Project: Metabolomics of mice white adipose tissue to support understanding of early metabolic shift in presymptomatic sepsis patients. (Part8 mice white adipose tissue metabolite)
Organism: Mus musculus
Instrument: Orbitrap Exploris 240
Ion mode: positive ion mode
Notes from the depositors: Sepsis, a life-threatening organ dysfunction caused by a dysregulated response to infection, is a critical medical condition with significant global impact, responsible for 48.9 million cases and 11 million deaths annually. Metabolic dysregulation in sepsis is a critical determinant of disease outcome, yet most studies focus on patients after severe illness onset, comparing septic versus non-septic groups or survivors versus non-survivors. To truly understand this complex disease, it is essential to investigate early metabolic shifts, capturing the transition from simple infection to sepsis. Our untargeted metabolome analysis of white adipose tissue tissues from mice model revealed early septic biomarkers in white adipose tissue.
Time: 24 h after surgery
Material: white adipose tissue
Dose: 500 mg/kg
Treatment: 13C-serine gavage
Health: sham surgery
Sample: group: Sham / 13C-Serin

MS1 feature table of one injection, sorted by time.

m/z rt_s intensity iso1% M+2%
196.097 342 1.3e5 - -
360.202 342 1.0e5 - -
215.093 342 9.4e4 - -
437.251 343 2.3e5 - -
272.124 343 1.2e5 - -
318.191 343 8.4e4 - -
481.798 344 4.0e5 55 -
228.069 344 3.1e5 - -
321.535 344 3.0e5 45 -
246.145 344 7.4e4 - -
250.144 345 8.4e4 - -
293.191 346 6.2e5 34 -
585.375 346 4.4e5 32 -
300.202 346 3.5e5 - -
318.155 346 2.6e5 - -
283.175 346 1.7e5 - -
264.873 346 1.7e5 - -
264.188 346 1.4e5 - -
768.537 346 8.7e4 - -
346.222 346 4.0e5 - -
664.785 347 1.3e5 65 -
90.055 348 7.5e5 - -
184.097 348 3.8e5 - -
258.074 348 2.8e5 - -
260.160 348 2.6e5 - -
510.309 348 1.5e5 48 -
246.114 348 1.3e5 - -
340.542 348 9.7e4 - -
243.134 348 9.3e4 - -
269.159 348 4.6e5 12 -
240.079 348 4.2e5 - -
265.196 348 1.6e5 36 -
257.180 348 1.2e5 - -
237.123 348 9.6e4 - -
280.165 349 1.7e5 - -
384.115 349 1.1e5 - -
196.097 349 9.0e4 - -
193.138 350 2.6e5 - -
234.177 350 2.4e5 37 -
467.348 350 2.0e5 - -
311.160 350 1.4e5 - -
441.332 350 1.3e5 - -
196.170 351 4.0e5 14 -
206.139 351 2.0e5 - -
193.097 351 1.3e5 - -
165.102 351 8.1e4 - -
254.094 351 1.7e5 - -
284.134 351 6.7e4 - -
203.139 352 4.2e5 - -
132.102 352 1.1e5 - -
145.086 353 5.6e5 - -
127.075 353 2.1e5 - -
83.086 353 1.9e5 - -
87.044 353 1.7e5 - -
233.150 353 3.1e5 - -
104.963 353 1.9e5 - -
252.109 353 1.7e5 - -
739.544 353 7.1e4 - -
304.176 354 6.9e5 15 -
215.088 354 3.1e5 - -
362.759 354 1.3e5 49 -
133.050 354 1.0e5 - -
80.049 355 6.7e5 - -
135.102 355 1.9e5 - -
117.091 355 1.5e5 - -
346.222 355 1.5e5 - -
157.083 355 1.3e5 - -
269.159 355 3.9e5 - -
270.155 355 3.2e5 - -
292.201 355 2.2e5 - -
245.149 355 1.8e5 - -
235.118 355 1.0e5 - -
583.395 355 9.3e4 - -
664.023 355 9.1e4 - -
275.110 355 8.9e4 - -
207.123 355 8.9e4 - -
255.207 355 7.3e4 - -
585.375 356 7.8e5 37 -
113.060 356 7.5e5 7 -
258.170 356 7.0e5 - -
85.065 356 5.8e5 - -
436.260 356 4.6e5 73 -
653.887 356 2.7e5 79 -
300.199 356 1.6e5 - -
375.767 356 1.4e5 42 -
276.180 356 1.3e5 - -
131.070 356 8.3e4 - -
376.187 357 3.6e5 24 -
159.102 357 3.4e5 - -
264.188 357 2.8e5 - -
150.055 357 1.4e5 - -
71.049 357 8.1e4 - -
344.211 357 7.5e4 - -
313.122 357 6.7e4 - -
662.694 357 3.1e5 137 -
95.060 357 1.9e5 - -
231.170 357 1.6e5 - -
325.139 357 1.4e5 - -
526.361 358 5.2e5 63 -
201.110 358 4.3e5 - -
344.228 358 3.6e5 - -
93.055 358 7.1e4 - -
165.112 359 3.4e5 - -
103.075 359 1.4e5 - -
243.134 359 1.4e5 - -
261.144 359 1.1e5 - -
183.149 360 1.6e5 - -
658.675 360 1.5e5 - -
659.009 360 7.4e4 - -
89.060 360 7.9e5 - -
261.131 360 6.7e5 - -
434.780 360 4.9e5 57 -
177.112 360 4.7e5 - -
166.086 360 3.4e5 - -
580.620 360 1.5e5 - -
203.139 360 1.4e5 - -
172.097 360 1.3e5 - -
255.232 360 7.4e4 - -
362.759 361 2.9e5 38 -
195.113 361 2.2e5 - -
476.624 361 1.6e5 63 -
186.112 361 9.5e4 - -
351.243 362 6.6e5 59 -
402.212 362 3.7e5 - -
375.767 362 2.4e5 44 -
247.128 362 1.3e5 - -
263.684 362 1.1e5 - -
584.206 362 4.4e5 27 -
692.044 362 3.4e5 111 -
157.086 362 2.7e5 - -
142.159 362 1.3e5 - -
229.155 362 1.1e5 - -
174.112 362 7.8e4 - -
313.186 363 3.9e5 14 -
208.133 363 1.4e5 - -
330.212 363 1.3e5 - -
424.930 363 1.0e5 - -
292.201 364 2.8e5 - -
235.111 364 1.6e5 - -
295.165 364 1.2e5 - -
822.735 364 5.2e5 132 -
117.091 364 3.6e5 - -
617.554 364 3.3e5 - -
244.154 364 2.3e5 - -
617.303 364 2.2e5 92 -
347.145 364 1.4e5 - -
253.118 364 1.4e5 - -
157.083 365 2.7e5 - -
290.189 365 1.7e5 - -
619.995 365 1.5e5 107 -
271.178 365 1.1e5 - -
446.239 365 9.5e4 - -
171.114 365 8.3e4 - -
404.706 366 3.0e5 - -
328.160 366 2.2e5 - -
336.159 366 1.6e5 - -
563.665 366 1.4e5 92 -
350.217 366 1.4e5 - -
571.285 366 1.1e5 - -
128.107 366 8.5e4 - -
204.123 366 7.5e4 - -
134.060 367 2.9e5 - -
223.117 367 2.5e5 - -
377.185 367 2.0e5 - -
66.600 367 7.7e4 - -
231.170 367 6.3e5 - -
135.102 367 4.5e5 7 -
206.045 367 3.4e5 - -
388.254 367 3.2e5 - -
653.307 367 2.5e5 - -
288.108 367 1.4e5 - -
203.091 367 1.3e5 - -
507.245 367 1.1e5 - -
152.128 367 1.0e5 - -
225.121 368 5.2e5 10 -
113.096 368 3.9e5 - -
222.149 368 3.9e5 14 -
158.118 368 2.9e5 - -
177.112 368 1.5e5 - -
219.123 368 1.1e5 - -
290.171 368 9.9e4 - -
286.186 368 7.5e4 - -
203.139 369 1.9e5 - -
254.094 369 1.1e5 - -
168.066 369 9.4e4 - -
297.154 369 7.7e5 - -
158.027 369 5.8e5 - -
405.777 369 1.3e5 - -
667.950 369 1.1e5 72 -
334.479 369 9.9e4 35 -
701.388 370 4.4e5 112 -
445.636 370 2.8e5 80 -
181.061 370 2.8e5 - -
343.199 370 2.2e5 - -
282.170 370 2.1e5 - -
387.271 370 1.4e5 - -
214.107 370 1.3e5 - -
146.060 370 1.2e5 - -
419.316 370 8.5e4 - -
726.049 371 3.6e5 98 -
